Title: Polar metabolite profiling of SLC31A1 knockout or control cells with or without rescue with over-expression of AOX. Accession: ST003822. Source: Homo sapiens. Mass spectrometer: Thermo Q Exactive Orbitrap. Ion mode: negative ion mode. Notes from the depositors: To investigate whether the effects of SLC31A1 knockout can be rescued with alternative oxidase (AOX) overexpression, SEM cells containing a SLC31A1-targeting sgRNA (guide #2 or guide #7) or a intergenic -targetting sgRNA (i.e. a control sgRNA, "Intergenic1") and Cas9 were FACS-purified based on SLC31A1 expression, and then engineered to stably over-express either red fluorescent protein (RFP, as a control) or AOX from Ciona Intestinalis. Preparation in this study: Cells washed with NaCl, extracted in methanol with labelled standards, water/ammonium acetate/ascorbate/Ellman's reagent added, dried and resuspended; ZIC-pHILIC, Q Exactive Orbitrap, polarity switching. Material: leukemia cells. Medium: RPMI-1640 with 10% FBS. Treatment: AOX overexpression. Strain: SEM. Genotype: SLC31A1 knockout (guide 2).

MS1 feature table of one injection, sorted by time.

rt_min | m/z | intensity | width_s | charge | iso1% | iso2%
9.86 | 245.972 | 1.4e6 | 12 | 1 | 8 | -
9.86 | 88.012 | 6.1e5 | 24 | - | - | -
9.86 | 323.029 | 6.0e5 | 11 | - | - | -
9.86 | 134.047 | 5.9e5 | 21 | - | - | -
9.86 | 425.004 | 5.8e5 | 13 | - | - | -
9.86 | 73.029 | 4.9e5 | 21 | - | - | -
9.86 | 403.063 | 4.3e5 | 14 | 1 | 20 | -
9.86 | 853.060 | 4.1e5 | 12 | - | - | -
9.86 | 211.034 | 3.5e5 | 18 | - | - | -
9.86 | 429.059 | 3.5e5 | 13 | - | - | -
9.86 | 340.061 | 3.0e5 | 10 | - | - | -
9.86 | 217.016 | 2.6e5 | 19 | - | - | -
9.86 | 78.957 | 2.4e5 | 15 | - | - | -
9.86 | 461.025 | 1.9e5 | 12 | - | - | -
9.86 | 207.051 | 1.9e5 | 31 | - | - | -
9.86 | 447.991 | 1.9e5 | 15 | - | - | -
9.86 | 172.025 | 1.8e5 | 27 | - | - | -
9.86 | 156.001 | 1.5e5 | 6 | - | - | -
9.86 | 158.925 | 1.3e5 | 7 | - | - | -
9.86 | 161.046 | 1.3e5 | 7 | - | - | -
9.86 | 140.983 | 1.3e5 | 31 | - | - | -
9.86 | 423.115 | 1.1e5 | 22 | - | - | -
9.86 | 448.005 | 1.1e5 | 12 | - | - | -
9.86 | 635.048 | 1.0e5 | 21 | - | - | -
9.86 | 496.085 | 9.4e4 | 6 | - | - | -
9.86 | 505.105 | 8.9e4 | 9 | - | - | -
9.86 | 231.015 | 8.8e4 | 12 | - | - | -
9.86 | 241.218 | 8.7e4 | 6 | - | - | -
9.86 | 251.018 | 8.4e4 | 7 | - | - | -
9.86 | 364.058 | 8.3e4 | 12 | - | - | -
9.86 | 636.061 | 8.3e4 | 12 | - | - | -
9.86 | 113.013 | 8.3e4 | 7 | - | - | -
9.86 | 578.961 | 7.5e4 | 16 | - | - | -
9.88 | 390.037 | 8.5e5 | 14 | - | - | -
9.88 | 347.043 | 2.1e5 | 7 | - | - | -
9.88 | 515.056 | 1.0e5 | 12 | - | - | -
9.89 | 402.062 | 1.6e6 | 15 | - | - | -
9.89 | 443.014 | 5.3e5 | 12 | - | - | -
9.89 | 166.044 | 3.6e5 | 25 | - | - | -
9.89 | 177.041 | 3.5e5 | 12 | - | - | -
9.89 | 208.047 | 2.2e5 | 19 | - | - | -
9.89 | 102.028 | 2.1e5 | 28 | - | - | -
9.89 | 294.050 | 1.9e5 | 15 | - | - | -
9.89 | 86.033 | 1.6e5 | 18 | - | - | -
9.89 | 174.013 | 1.4e5 | 36 | - | - | -
9.89 | 157.087 | 1.4e5 | 18 | - | - | -
9.89 | 187.025 | 1.3e5 | 10 | - | - | -
9.89 | 454.092 | 1.3e5 | 50 | - | - | -
9.89 | 599.020 | 1.3e5 | 6 | - | - | -
9.89 | 318.095 | 1.1e5 | 6 | - | - | -
9.89 | 365.037 | 1.0e5 | 4 | - | - | -
9.89 | 281.028 | 1.0e5 | 16 | - | - | -
9.89 | 266.060 | 8.0e4 | 12 | - | - | -
9.89 | 269.030 | 8.0e4 | 10 | - | - | -
9.91 | 428.058 | 9.9e5 | 15 | - | - | -
9.91 | 112.012 | 7.8e5 | 25 | - | - | -
9.91 | 302.534 | 6.7e5 | 13 | - | - | -
9.91 | 152.981 | 3.8e5 | 27 | - | - | -
9.91 | 129.015 | 2.9e5 | 16 | - | - | -
9.91 | 147.078 | 2.1e5 | 10 | - | - | -
9.91 | 191.091 | 1.8e5 | 9 | - | - | -
9.91 | 129.059 | 1.6e5 | 19 | - | - | -
9.91 | 343.030 | 1.2e5 | 16 | - | - | -
9.91 | 617.034 | 1.2e5 | 13 | - | - | -
9.91 | 533.066 | 1.1e5 | 9 | - | - | -
9.91 | 331.031 | 1.1e5 | 16 | - | - | -
9.91 | 134.025 | 8.3e4 | 7 | - | - | -
9.91 | 87.030 | 7.3e4 | 9 | - | - | -
9.93 | 520.991 | 1.3e5 | 12 | - | - | -
9.93 | 444.017 | 8.7e4 | 13 | - | - | -
9.94 | 147.024 | 4.1e5 | 7 | - | - | -
9.94 | 87.006 | 2.2e5 | 12 | - | - | -
9.94 | 118.023 | 1.3e5 | 9 | - | - | -
9.94 | 541.084 | 1.0e5 | 10 | - | - | -
9.94 | 213.002 | 9.9e4 | 9 | - | - | -
9.94 | 512.090 | 9.0e4 | 15 | - | - | -
9.94 | 291.073 | 7.9e4 | 9 | - | - | -
9.94 | 183.000 | 7.8e4 | 7 | - | - | -
9.94 | 233.155 | 7.3e4 | 4 | - | - | -
9.96 | 257.982 | 8.3e5 | 3 | - | - | -
9.96 | 396.961 | 6.9e5 | 3 | - | - | -
9.96 | 387.058 | 1.1e5 | 32 | - | - | -
9.96 | 231.051 | 1.5e6 | 9 | 1 | 10 | -
9.96 | 361.019 | 4.3e5 | 8 | 1 | 18 | -
9.96 | 320.063 | 3.9e5 | 33 | - | - | -
9.96 | 559.098 | 1.7e5 | 14 | - | - | -
9.96 | 313.045 | 1.6e5 | 12 | - | - | -
9.96 | 84.017 | 1.6e5 | 21 | - | - | -
9.96 | 613.144 | 1.5e5 | 10 | - | - | -
9.96 | 454.572 | 1.3e5 | 3 | - | - | -
9.96 | 249.026 | 1.3e5 | 21 | - | - | -
9.96 | 135.945 | 9.3e4 | 13 | - | - | -
9.99 | 168.991 | 2.0e5 | 9 | - | - | -
9.99 | 147.019 | 9.6e4 | 12 | - | - | -
9.99 | 317.051 | 8.1e4 | 12 | - | - | -
9.99 | 185.112 | 7.3e4 | 6 | - | - | -
10.00 | 440.999 | 2.8e5 | 12 | - | - | -
10.00 | 400.046 | 1.0e5 | 13 | - | - | -
10.01 | 417.053 | 8.0e5 | 13 | - | - | -
10.01 | 421.025 | 2.4e5 | 14 | - | - | -
10.01 | 129.025 | 2.1e5 | 13 | - | - | -
10.01 | 377.034 | 1.6e5 | 3 | - | - | -
10.01 | 283.067 | 1.4e5 | 18 | - | - | -
10.01 | 755.081 | 1.4e5 | 13 | - | - | -
10.01 | 439.033 | 1.0e5 | 7 | - | - | -
10.01 | 128.007 | 9.2e4 | 42 | - | - | -
10.01 | 315.036 | 9.0e4 | 19 | - | - | -
10.01 | 198.061 | 7.3e4 | 13 | - | - | -
10.04 | 424.043 | 1.2e6 | 15 | - | - | -
10.04 | 406.032 | 9.3e5 | 13 | - | - | -
10.04 | 171.067 | 1.1e5 | 29 | - | - | -
10.04 | 242.031 | 1.1e5 | 4 | - | - | -
10.04 | 582.110 | 1.1e5 | 11 | - | - | -
10.04 | 132.030 | 8.5e4 | 7 | - | - | -
10.04 | 129.092 | 8.5e4 | 12 | - | - | -
10.05 | 634.048 | 4.0e5 | 13 | - | - | -
10.05 | 656.028 | 1.3e5 | 17 | - | - | -
10.05 | 600.120 | 1.0e5 | 9 | - | - | -
10.06 | 201.004 | 1.0e6 | 19 | - | - | -
10.06 | 549.094 | 1.2e5 | 16 | - | - | -
10.06 | 343.078 | 1.2e5 | 17 | - | - | -
10.06 | 247.031 | 1.1e5 | 14 | - | - | -
10.06 | 418.057 | 9.5e4 | 10 | - | - | -
10.06 | 284.041 | 8.8e4 | 15 | - | - | -
10.09 | 342.077 | 4.3e5 | 25 | - | - | -
10.09 | 209.020 | 4.0e5 | 16 | - | - | -
10.09 | 76.012 | 3.9e5 | 15 | - | - | -
10.09 | 118.999 | 2.7e5 | 14 | - | - | -
10.09 | 163.032 | 2.0e5 | 14 | - | - | -
10.09 | 598.104 | 1.8e5 | 10 | - | - | -
10.09 | 150.002 | 1.5e5 | 35 | - | - | -
10.09 | 310.989 | 1.0e5 | 11 | - | - | -
10.09 | 223.025 | 9.9e4 | 13 | - | - | -
10.09 | 162.970 | 8.2e4 | 11 | - | - | -
10.09 | 164.989 | 7.8e4 | 24 | - | - | -
10.11 | 127.004 | 1.4e6 | 14 | - | - | -
10.11 | 399.042 | 8.9e5 | 15 | - | - | -
10.11 | 437.019 | 7.9e5 | 9 | - | - | -
10.11 | 408.031 | 4.9e5 | 15 | - | - | -
10.11 | 335.074 | 2.5e5 | 15 | - | - | -
10.11 | 438.983 | 2.5e5 | 8 | - | - | -
10.11 | 479.085 | 2.3e5 | 24 | 1 | 19 | -
10.11 | 456.994 | 1.4e5 | 12 | - | - | -
10.11 | 233.011 | 1.3e5 | 11 | - | - | -
10.11 | 593.101 | 1.2e5 | 18 | - | - | -
10.11 | 125.995 | 1.1e5 | 11 | - | - | -
10.11 | 204.999 | 1.0e5 | 6 | - | - | -
10.11 | 202.008 | 9.3e4 | 14 | - | - | -
10.11 | 143.035 | 9.1e4 | 11 | - | - | -
10.11 | 74.991 | 8.8e4 | 12 | - | - | -
10.11 | 452.993 | 8.6e4 | 11 | - | - | -
10.11 | 571.078 | 7.9e4 | 15 | - | - | -
10.11 | 107.999 | 7.7e4 | 11 | - | - | -
10.13 | 228.997 | 5.3e5 | 17 | - | - | -
10.13 | 263.089 | 2.0e5 | 15 | - | - | -
10.14 | 123.999 | 1.6e6 | 8 | - | - | -
10.14 | 302.052 | 3.3e5 | 28 | - | - | -
10.14 | 251.041 | 2.4e5 | 25 | - | - | -
10.14 | 197.996 | 2.0e5 | 6 | - | - | -
10.14 | 189.021 | 1.6e5 | 18 | - | - | -
10.14 | 172.958 | 1.1e5 | 27 | - | - | -
10.14 | 438.023 | 1.0e5 | 14 | - | - | -
10.14 | 197.913 | 8.4e4 | 23 | - | - | -
10.14 | 325.079 | 7.5e4 | 12 | - | - | -
10.14 | 458.041 | 7.3e4 | 17 | - | - | -
10.15 | 455.086 | 2.4e5 | 11 | - | - | -
10.15 | 365.073 | 1.8e5 | 18 | - | - | -
10.16 | 399.058 | 1.5e5 | 16 | - | - | -
10.16 | 189.041 | 1.2e5 | 8 | - | - | -
10.16 | 189.052 | 8.2e4 | 11 | - | - | -
10.16 | 166.055 | 7.7e4 | 8 | - | - | -
10.16 | 555.065 | 7.7e4 | 14 | - | - | -
10.19 | 257.982 | 7.1e5 | 3 | - | - | -
10.19 | 347.041 | 2.7e5 | 14 | - | - | -
10.19 | 262.057 | 1.3e5 | 14 | - | - | -
10.19 | 294.083 | 1.3e5 | 24 | - | - | -
10.19 | 259.985 | 8.6e4 | 3 | - | - | -
10.19 | 142.051 | 8.3e4 | 6 | - | - | -
10.19 | 124.994 | 8.1e4 | 17 | - | - | -
10.19 | 169.008 | 7.4e4 | 9 | - | - | -
10.21 | 98.025 | 2.8e5 | 172 | - | - | -
10.21 | 276.073 | 1.0e5 | 28 | - | - | -
10.21 | 287.041 | 8.4e4 | 18 | - | - | -
10.21 | 114.056 | 8.3e4 | 17 | - | - | -
10.21 | 258.062 | 7.4e4 | 5 | - | - | -
10.21 | 124.040 | 7.4e4 | 24 | - | - | -
10.24 | 337.042 | 6.9e5 | 15 | 1 | 16 | -
10.24 | 431.084 | 4.1e5 | 23 | 1 | 20 | -
10.24 | 407.009 | 1.7e5 | 21 | - | - | -
10.24 | 232.046 | 1.4e5 | 11 | - | - | -
10.24 | 102.020 | 1.1e5 | 18 | - | - | -
10.24 | 449.075 | 1.0e5 | 12 | - | - | -
10.26 | 411.079 | 9.9e4 | 20 | - | - | -
10.26 | 366.069 | 8.9e4 | 32 | - | - | -
10.26 | 103.004 | 8.4e5 | 17 | - | - | -
10.26 | 146.025 | 1.6e5 | 48 | - | - | -
10.29 | 385.027 | 2.5e5 | 14 | - | - | -
10.29 | 257.982 | 2.5e5 | 3 | - | - | -
10.29 | 107.024 | 1.2e5 | 18 | - | - | -
10.29 | 205.036 | 1.1e5 | 24 | - | - | -
10.31 | 198.986 | 3.1e5 | 24 | - | - | -
10.31 | 135.945 | 1.2e5 | 39 | - | - | -
10.31 | 229.012 | 9.7e4 | 14 | - | - | -
10.31 | 129.030 | 8.7e4 | 8 | - | - | -
10.31 | 198.005 | 8.0e4 | 15 | - | - | -
10.31 | 129.014 | 7.7e4 | 6 | - | - | -
10.33 | 410.988 | 7.4e4 | 9 | - | - | -
10.34 | 377.018 | 1.5e6 | 16 | 1 | 13 | -
10.34 | 127.004 | 1.5e6 | 23 | - | - | -
10.34 | 128.035 | 1.3e6 | 8 | - | - | -
10.34 | 407.084 | 7.0e5 | 33 | - | - | -
10.34 | 394.032 | 5.9e5 | 12 | - | - | -
10.34 | 362.006 | 4.7e5 | 6 | - | - | -
10.34 | 376.021 | 3.9e5 | 9 | - | - | -
10.34 | 369.032 | 3.4e5 | 16 | 1 | 18 | -
10.34 | 111.020 | 2.2e5 | 96 | - | - | -
10.34 | 459.079 | 2.1e5 | 18 | - | - | -
10.34 | 387.042 | 2.1e5 | 11 | - | - | -
10.34 | 187.025 | 2.1e5 | 21 | - | - | -
10.34 | 86.025 | 1.9e5 | 18 | - | - | -
10.34 | 350.037 | 1.7e5 | 12 | - | - | -
10.34 | 349.041 | 1.5e5 | 3 | - | - | -
10.34 | 463.074 | 1.5e5 | 18 | - | - | -
10.34 | 321.028 | 1.4e5 | 19 | - | - | -
10.34 | 105.016 | 1.3e5 | 9 | - | - | -
10.34 | 527.070 | 1.1e5 | 18 | - | - | -
10.34 | 355.016 | 1.1e5 | 13 | - | - | -
10.34 | 304.992 | 1.0e5 | 9 | - | - | -
10.34 | 365.017 | 1.0e5 | 11 | - | - | -
10.34 | 152.035 | 9.8e4 | 20 | - | - | -
10.34 | 329.052 | 9.7e4 | 14 | - | - | -
10.34 | 509.060 | 9.3e4 | 20 | - | - | -
10.34 | 218.031 | 9.3e4 | 6 | - | - | -
10.34 | 380.052 | 7.9e4 | 14 | - | - | -
10.34 | 307.008 | 7.7e4 | 12 | - | - | -
10.36 | 322.045 | 2.4e5 | 9 | - | - | -
10.36 | 194.947 | 9.0e4 | 9 | - | - | -
10.36 | 433.063 | 8.6e4 | 21 | - | - | -
10.36 | 129.039 | 8.1e4 | 8 | - | - | -
10.36 | 382.551 | 7.6e4 | 8 | - | - | -
10.36 | 154.048 | 7.4e4 | 14 | - | - | -
10.38 | 408.087 | 1.2e5 | 27 | - | - | -
10.39 | 261.949 | 7.6e5 | 18 | 1 | 10 | -
10.39 | 319.012 | 4.6e5 | 11 | - | - | -
10.39 | 333.060 | 4.2e5 | 11 | 1 | 11 | -
10.39 | 135.019 | 2.2e5 | 12 | - | - | -
10.39 | 333.028 | 2.2e5 | 9 | - | - | -
10.39 | 389.074 | 1.6e5 | 17 | - | - | -
10.39 | 421.063 | 1.3e5 | 27 | - | - | -
10.39 | 154.003 | 1.3e5 | 8 | - | - | -
10.39 | 350.026 | 1.2e5 | 12 | - | - | -
10.39 | 288.997 | 1.1e5 | 8 | - | - | -
10.39 | 271.046 | 1.1e5 | 14 | - | - | -
10.39 | 305.033 | 1.0e5 | 9 | - | - | -
10.39 | 396.972 | 1.0e5 | 11 | - | - | -
10.39 | 367.070 | 9.3e4 | 18 | - | - | -
10.39 | 198.061 | 7.7e4 | 15 | - | - | -
10.39 | 133.055 | 7.4e4 | 6 | - | - | -
10.41 | 259.023 | 3.3e5 | 14 | 1 | 4 | -
10.41 | 221.031 | 1.4e5 | 12 | - | - | -
10.41 | 231.015 | 9.0e4 | 12 | - | - | -
10.41 | 185.112 | 8.6e4 | 21 | - | - | -
10.41 | 441.069 | 7.9e4 | 27 | - | - | -
10.41 | 320.016 | 7.3e4 | 8 | - | - | -
10.41 | 176.936 | 7.3e4 | 11 | - | - | -
10.44 | 461.058 | 7.8e5 | 13 | 1 | 18 | -
10.44 | 295.068 | 6.6e5 | 17 | 1 | 13 | -
10.44 | 88.988 | 4.6e5 | 39 | - | - | -
10.44 | 273.073 | 3.1e5 | 11 | - | - | -
10.44 | 348.026 | 3.0e5 | 13 | - | - | -
10.44 | 259.046 | 2.8e5 | 12 | - | - | -
10.44 | 279.036 | 2.3e5 | 23 | - | - | -
10.44 | 257.031 | 2.0e5 | 13 | - | - | -
10.44 | 213.041 | 1.6e5 | 15 | - | - | -
10.44 | 243.063 | 1.3e5 | 11 | - | - | -
10.44 | 375.058 | 1.1e5 | 19 | - | - | -
10.44 | 318.016 | 1.1e5 | 11 | - | - | -
10.44 | 279.073 | 1.1e5 | 17 | - | - | -
10.44 | 304.040 | 1.1e5 | 11 | - | - | -
10.44 | 241.036 | 9.2e4 | 30 | - | - | -
10.44 | 263.945 | 8.2e4 | 11 | - | - | -
10.44 | 221.061 | 8.1e4 | 5 | - | - | -
10.46 | 365.036 | 1.4e5 | 12 | - | - | -
10.46 | 465.091 | 1.1e5 | 15 | - | - | -
10.46 | 356.063 | 8.9e4 | 11 | - | - | -
10.46 | 349.023 | 1.2e6 | 13 | - | - | -
10.46 | 128.035 | 1.1e6 | 9 | - | - | -
10.46 | 303.036 | 7.8e5 | 15 | - | - | -
10.46 | 537.054 | 3.1e5 | 9 | 1 | 22 | -
10.46 | 125.024 | 2.8e5 | 21 | - | - | -
10.46 | 345.059 | 2.3e5 | 11 | - | - | -
10.46 | 116.035 | 2.1e5 | 91 | - | - | -
10.46 | 507.044 | 2.0e5 | 5 | - | - | -
10.46 | 539.070 | 1.6e5 | 9 | - | - | -
10.46 | 239.078 | 1.6e5 | 11 | - | - | -
10.46 | 361.022 | 1.5e5 | 16 | - | - | -
10.46 | 161.036 | 1.4e5 | 30 | - | - | -
10.46 | 521.059 | 1.3e5 | 11 | - | - | -
10.46 | 233.031 | 1.3e5 | 19 | - | - | -
10.46 | 159.030 | 1.2e5 | 35 | - | - | -
10.46 | 199.025 | 1.2e5 | 27 | - | - | -
10.46 | 481.065 | 1.1e5 | 17 | - | - | -
10.46 | 139.004 | 9.7e4 | 21 | - | - | -
10.46 | 368.056 | 9.1e4 | 20 | - | - | -
10.46 | 127.040 | 8.9e4 | 27 | - | - | -
10.46 | 536.058 | 8.8e4 | 9 | - | - | -
10.46 | 437.076 | 8.8e4 | 8 | - | - | -
10.46 | 276.044 | 8.4e4 | 14 | - | - | -
10.46 | 225.062 | 8.1e4 | 5 | - | - | -
10.48 | 521.116 | 1.8e5 | 14 | - | - | -
10.48 | 347.003 | 1.3e5 | 6 | - | - | -
10.49 | 161.046 | 8.8e5 | 14 | - | - | -
10.49 | 579.103 | 1.8e5 | 12 | - | - | -
10.49 | 125.995 | 1.0e5 | 20 | - | - | -
10.49 | 426.982 | 8.1e4 | 11 | - | - | -
10.49 | 114.056 | 7.3e4 | 8 | - | - | -
10.51 | 392.016 | 8.8e5 | 12 | - | - | -
10.51 | 275.041 | 7.0e5 | 14 | - | - | -
10.52 | 106.996 | 9.5e5 | 91 | - | - | -
10.52 | 168.991 | 9.2e5 | 12 | - | - | -
10.52 | 135.024 | 3.9e5 | 6 | - | - | -
10.52 | 181.060 | 2.1e5 | 11 | - | - | -
10.52 | 249.062 | 2.1e5 | 11 | - | - | -
10.52 | 381.069 | 1.8e5 | 36 | - | - | -
10.52 | 326.975 | 1.5e5 | 20 | - | - | -
10.52 | 152.036 | 1.0e5 | 6 | - | - | -
10.52 | 215.033 | 9.2e4 | 6 | - | - | -
10.52 | 157.051 | 9.1e4 | 6 | - | - | -
10.52 | 319.067 | 8.4e4 | 6 | - | - | -
10.52 | 599.111 | 8.4e4 | 20 | - | - | -
10.52 | 124.994 | 7.4e4 | 11 | - | - | -
10.54 | 88.988 | 9.9e5 | 6 | - | - | -
10.54 | 135.023 | 5.9e5 | 20 | - | - | -
10.54 | 71.014 | 3.5e5 | 8 | - | - | -
10.54 | 134.987 | 3.0e5 | 6 | - | - | -
10.54 | 197.997 | 2.0e5 | 18 | - | - | -
10.54 | 222.062 | 2.0e5 | 11 | - | - | -
10.54 | 149.009 | 1.8e5 | 15 | - | - | -
10.54 | 324.066 | 1.4e5 | 29 | - | - | -
10.54 | 129.031 | 1.2e5 | 12 | - | - | -
10.54 | 156.001 | 1.2e5 | 33 | - | - | -
10.54 | 129.092 | 1.1e5 | 29 | - | - | -
10.54 | 328.938 | 9.8e4 | 8 | - | - | -
10.54 | 99.020 | 9.0e4 | 11 | - | - | -
10.54 | 426.097 | 8.4e4 | 14 | - | - | -
10.54 | 476.047 | 7.3e4 | 9 | - | - | -
10.57 | 128.035 | 1.2e6 | 38 | - | - | -
10.57 | 100.040 | 4.8e5 | 171 | - | - | -
10.57 | 112.999 | 1.5e5 | 60 | - | - | -
10.57 | 227.202 | 1.5e5 | 6 | - | - | -
10.57 | 310.989 | 1.4e5 | 7 | - | - | -
10.57 | 142.051 | 1.1e5 | 23 | - | - | -
10.57 | 643.104 | 9.1e4 | 5 | - | - | -
10.57 | 536.960 | 8.8e4 | 11 | - | - | -
10.57 | 143.035 | 7.6e4 | 12 | - | - | -
10.59 | 422.964 | 2.1e5 | 29 | - | - | -
10.59 | 422.977 | 1.8e5 | 18 | 1 | 20 | -
10.59 | 422.088 | 7.3e4 | 24 | - | - | -
10.59 | 247.046 | 6.0e5 | 15 | - | - | -
10.59 | 307.048 | 5.1e5 | 17 | 1 | 9 | -
10.59 | 459.001 | 2.1e5 | 17 | - | - | -
10.59 | 477.070 | 1.8e5 | 11 | 1 | 26 | -
10.59 | 121.041 | 1.7e5 | 30 | - | - | -
10.59 | 457.996 | 1.5e5 | 18 | - | - | -
10.59 | 493.064 | 1.2e5 | 36 | - | - | -
10.59 | 171.067 | 1.2e5 | 14 | - | - | -
10.59 | 352.042 | 1.1e5 | 19 | - | - | -
10.59 | 469.048 | 9.2e4 | 6 | - | - | -
10.59 | 101.061 | 9.0e4 | 32 | - | - | -
10.59 | 466.090 | 8.7e4 | 18 | - | - | -
10.59 | 467.046 | 8.4e4 | 11 | - | - | -
10.59 | 439.024 | 8.2e4 | 20 | - | - | -
10.61 | 647.007 | 1.1e5 | 12 | - | - | -
10.61 | 634.048 | 8.2e4 | 17 | - | - | -
10.62 | 456.993 | 9.9e5 | 20 | - | - | -
10.62 | 261.025 | 9.3e5 | 11 | 1 | 11 | -
10.62 | 134.988 | 7.8e5 | 6 | - | - | -
10.62 | 135.037 | 6.5e5 | 18 | - | - | -
10.62 | 279.053 | 4.4e5 | 15 | - | - | -
10.62 | 273.025 | 4.1e5 | 18 | 1 | 24 | -
10.62 | 157.012 | 4.1e5 | 40 | - | - | -
10.62 | 467.086 | 2.3e5 | 21 | - | - | -
10.62 | 350.042 | 2.2e5 | 15 | - | - | -
10.62 | 115.077 | 1.8e5 | 470 | - | - | -
10.62 | 531.084 | 1.3e5 | 13 | - | - | -
10.62 | 422.792 | 1.3e5 | 12 | - | - | -
10.62 | 343.032 | 9.2e4 | 8 | - | - | -
10.62 | 262.057 | 8.7e4 | 17 | - | - | -
10.62 | 290.008 | 8.4e4 | 8 | - | - | -
10.62 | 338.074 | 7.9e4 | 5 | - | - | -
10.64 | 503.055 | 8.2e4 | 3 | - | - | -
10.64 | 438.982 | 2.6e5 | 12 | - | - | -
10.64 | 74.001 | 1.8e5 | 12 | - | - | -
10.64 | 365.085 | 1.7e5 | 18 | - | - | -
10.64 | 182.997 | 1.6e5 | 6 | - | - | -
10.64 | 424.055 | 1.4e5 | 15 | - | - | -
10.64 | 306.052 | 1.3e5 | 15 | - | - | -
10.64 | 118.030 | 1.2e5 | 43 | - | - | -
10.64 | 138.986 | 1.2e5 | 6 | - | - | -
10.64 | 105.758 | 1.1e5 | 17 | - | - | -
